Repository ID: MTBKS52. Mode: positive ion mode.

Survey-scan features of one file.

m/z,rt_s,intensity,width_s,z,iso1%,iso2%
114.965,1083,7.4e1,22,-,-,-
291.847,1083,2.6e1,5,-,-,-
111.519,1083,1.2e1,4,-,-,-
414.739,1083,6.3e1,4,-,-,-
144.981,1083,3.1e1,5,-,-,-
230.879,1083,2.2e1,4,-,-,-
492.716,1083,1.4e1,5,-,-,-
166.442,1083,1.2e1,3,-,-,-
153.942,1084,2.5e1,4,-,-,-
301.845,1084,2.2e1,5,-,-,-
287.886,1084,6.4e1,14,-,-,-
165.443,1084,6.0e1,14,-,-,-
131.964,1084,2.2e1,6,-,-,-
151.952,1084,1.6e1,4,-,-,-
144.930,1084,1.5e1,9,-,-,-
462.719,1084,1.4e1,6,-,-,-
275.886,1085,3.4e1,9,-,-,-
126.969,1085,2.3e1,5,-,-,-
480.706,1085,1.3e1,3,-,-,-
174.449,1085,1.3e1,7,-,-,-
203.392,1085,1.2e1,4,-,-,-
338.839,1086,4.9e1,4,-,-,-
310.841,1086,4.6e1,8,-,-,-
408.771,1086,2.9e1,5,-,-,-
125.464,1086,2.1e1,6,-,-,-
172.951,1086,2.0e1,5,-,-,-
509.711,1086,1.3e1,3,-,-,-
159.960,1086,7.6e1,5,-,-,-
363.784,1086,3.2e1,7,-,-,-
134.471,1086,1.8e1,2,-,-,-
112.957,1087,3.9e1,4,-,-,-
304.880,1087,2.4e1,11,-,-,-
145.923,1087,2.4e1,8,-,-,-
408.778,1087,2.7e1,9,-,-,-
146.974,1087,1.7e1,5,-,-,-
244.861,1087,1.5e1,8,-,-,-
156.963,1088,2.2e1,3,-,-,-
139.961,1088,6.7e1,6,-,-,-
186.954,1089,7.4e1,17,-,-,-
143.956,1089,4.8e1,9,-,-,-
263.857,1089,3.3e1,5,-,-,-
144.933,1089,1.6e1,6,-,-,-
203.397,1089,1.3e1,3,-,-,-
410.769,1089,2.2e1,5,-,-,-
238.931,1089,1.2e1,3,-,-,-
416.726,1090,1.5e1,3,-,-,-
108.959,1090,1.6e1,6,-,-,-
287.879,1091,4.3e1,4,-,-,-
153.938,1091,2.3e1,5,-,-,-
185.959,1091,1.8e1,3,-,-,-
194.917,1091,1.4e1,4,-,-,-
156.969,1092,1.7e1,8,-,-,-
139.960,1092,5.5e1,4,-,-,-
115.966,1092,3.3e1,5,-,-,-
303.874,1092,1.7e1,5,-,-,-
100.504,1093,1.3e1,6,-,-,-
415.747,1094,1.5e1,3,-,-,-
256.883,1094,1.5e1,4,-,-,-
293.834,1095,3.1e1,6,-,-,-
146.933,1095,1.3e1,5,-,-,-
131.929,1095,1.2e1,6,-,-,-
139.962,1096,5.1e1,9,-,-,-
338.836,1097,4.1e1,11,-,-,-
263.858,1097,2.8e1,17,-,-,-
287.881,1097,2.1e1,4,-,-,-
293.849,1098,2.6e1,6,-,-,-
100.509,1098,1.2e1,7,-,-,-
310.845,1098,2.5e1,6,-,-,-
115.969,1098,2.3e1,6,-,-,-
110.017,1098,1.9e1,6,-,-,-
151.940,1099,1.3e1,6,-,-,-
163.936,1100,1.3e1,6,-,-,-
111.019,1101,1.6e1,8,-,-,-
154.982,1102,3.3e1,4,-,-,-
408.777,1102,2.1e1,6,-,-,-
165.439,1103,1.2e1,5,-,-,-
144.937,1104,1.2e1,5,-,-,-
145.934,1105,3.9e1,4,-,-,-
139.959,1106,3.6e1,13,-,-,-
115.963,1106,2.2e1,6,-,-,-
117.956,1106,1.2e1,3,-,-,-
182.978,1108,3.1e1,5,-,-,-
146.935,1108,2.4e1,7,-,-,-
143.955,1109,4.1e1,5,-,-,-
186.954,1110,4.4e1,18,-,-,-
414.739,1111,1.8e1,6,-,-,-
338.830,1112,2.3e1,4,-,-,-
258.884,1112,4.3e1,5,-,-,-
143.959,1112,3.4e1,3,-,-,-
149.951,1112,1.4e1,8,-,-,-
263.863,1113,1.8e1,6,-,-,-
115.967,1113,1.9e1,4,-,-,-
145.929,1114,4.1e1,11,-,-,-
186.951,1114,3.7e1,10,-,-,-
135.943,1114,2.1e1,13,-,-,-
246.856,1115,2.5e1,8,-,-,-
414.741,1115,1.5e1,4,-,-,-
143.956,1117,4.1e1,5,-,-,-
112.957,1117,1.3e1,4,-,-,-
135.940,1117,3.3e1,3,-,-,-
117.933,1118,4.2e1,24,-,-,-
139.961,1118,2.6e1,18,-,-,-
143.955,1119,3.7e1,9,-,-,-
100.931,1119,2.5e1,6,-,-,-
146.938,1120,2.3e1,5,-,-,-
114.963,1121,1.9e1,9,-,-,-
186.950,1122,3.2e1,4,-,-,-
263.857,1122,1.7e1,4,-,-,-
117.931,1123,3.4e1,8,-,-,-
100.929,1123,2.0e1,4,-,-,-
146.932,1123,1.7e1,10,-,-,-
193.911,1125,2.3e1,3,-,-,-
258.879,1126,1.8e1,3,-,-,-
145.931,1128,4.9e1,12,-,-,-
143.954,1128,3.3e1,7,-,-,-
338.846,1128,1.5e1,5,-,-,-
414.750,1130,1.2e1,5,-,-,-
186.951,1131,3.0e1,9,-,-,-
142.959,1131,2.2e1,6,-,-,-
258.882,1131,2.2e1,3,-,-,-
118.940,1133,6.5e1,41,-,-,-
114.970,1134,1.5e1,5,-,-,-
128.953,1136,3.8e1,5,-,-,-
258.876,1136,2.1e1,4,-,-,-
163.941,1136,1.5e1,8,-,-,-
241.884,1137,1.3e1,6,-,-,-
263.857,1138,1.4e1,7,-,-,-
135.943,1138,3.2e1,8,-,-,-
100.926,1138,1.9e1,4,-,-,-
100.929,1139,1.6e1,10,-,-,-
145.927,1140,4.6e1,5,-,-,-
117.934,1140,4.7e1,22,-,-,-
100.935,1141,2.0e1,5,-,-,-
143.959,1142,3.4e1,5,-,-,-
408.777,1144,1.2e1,4,-,-,-
128.948,1144,4.1e1,5,-,-,-
135.943,1144,4.1e1,23,-,-,-
146.934,1145,2.2e1,6,-,-,-
143.955,1146,4.0e1,3,-,-,-
117.931,1147,4.2e1,5,-,-,-
117.934,1150,4.2e1,3,-,-,-
128.944,1150,3.3e1,3,-,-,-
100.932,1151,1.9e1,12,-,-,-
107.950,1152,1.8e1,3,-,-,-
128.948,1153,4.1e1,11,-,-,-
117.935,1155,4.5e1,4,-,-,-
130.960,1156,2.7e1,4,-,-,-
145.929,1156,4.5e1,4,-,-,-
107.947,1156,2.3e1,4,-,-,-
114.958,1158,1.3e1,4,-,-,-
145.930,1161,4.5e1,5,-,-,-
135.940,1163,2.9e1,6,-,-,-
163.937,1163,2.4e1,6,-,-,-
